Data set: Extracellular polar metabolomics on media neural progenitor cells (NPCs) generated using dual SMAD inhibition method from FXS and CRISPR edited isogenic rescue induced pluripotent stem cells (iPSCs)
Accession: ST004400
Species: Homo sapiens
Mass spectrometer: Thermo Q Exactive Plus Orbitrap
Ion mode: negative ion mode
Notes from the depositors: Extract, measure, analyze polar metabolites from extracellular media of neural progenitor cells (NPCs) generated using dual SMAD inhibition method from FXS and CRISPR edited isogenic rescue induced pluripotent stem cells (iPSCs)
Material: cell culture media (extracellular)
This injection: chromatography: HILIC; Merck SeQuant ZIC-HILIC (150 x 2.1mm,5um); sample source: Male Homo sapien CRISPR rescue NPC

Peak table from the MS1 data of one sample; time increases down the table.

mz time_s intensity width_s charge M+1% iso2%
111.044 832 5.7e4 43 - - -
372.866 835 6.8e4 153 - - -
152.071 835 5.8e4 22 - - -
170.046 836 7.0e4 6 - - -
133.051 838 5.4e5 12 - - -
210.931 838 2.3e5 187 - - -
212.057 838 6.1e4 14 - - -
182.056 838 5.4e4 9 - - -
172.965 839 1.1e5 9 - - -
141.029 839 6.6e4 7 - - -
94.040 839 6.1e4 9 - - -
172.950 842 1.4e5 27 - - -
117.045 845 6.7e4 7 - - -
94.975 846 1.3e5 4 - - -
136.935 846 5.8e4 20 - - -
133.050 848 3.7e5 6 1 9 -
94.976 848 1.3e5 10 - - -
172.950 848 1.2e5 26 - - -
92.974 848 6.1e4 13 - - -
134.016 849 5.5e4 7 - - -
212.937 849 5.4e4 9 - - -
78.973 851 5.3e4 22 - - -
184.937 852 7.3e4 62 - - -
94.040 854 7.4e4 22 - - -
287.912 854 5.9e4 168 - - -
109.941 854 5.6e4 9 - - -
151.061 855 1.3e5 17 - - -
123.030 855 8.4e4 16 - - -
133.051 856 6.4e5 7 - - -
180.077 856 7.9e4 17 - - -
115.050 856 7.8e4 29 - - -
108.032 856 7.0e4 16 - - -
220.083 856 7.0e4 13 - - -
163.050 856 6.6e4 54 - - -
139.014 856 6.5e4 7 - - -
282.111 856 5.6e4 9 - - -
312.899 858 1.6e5 181 - - -
153.055 858 5.9e4 35 - - -
111.044 858 5.4e4 17 - - -
94.003 859 2.3e5 10 - - -
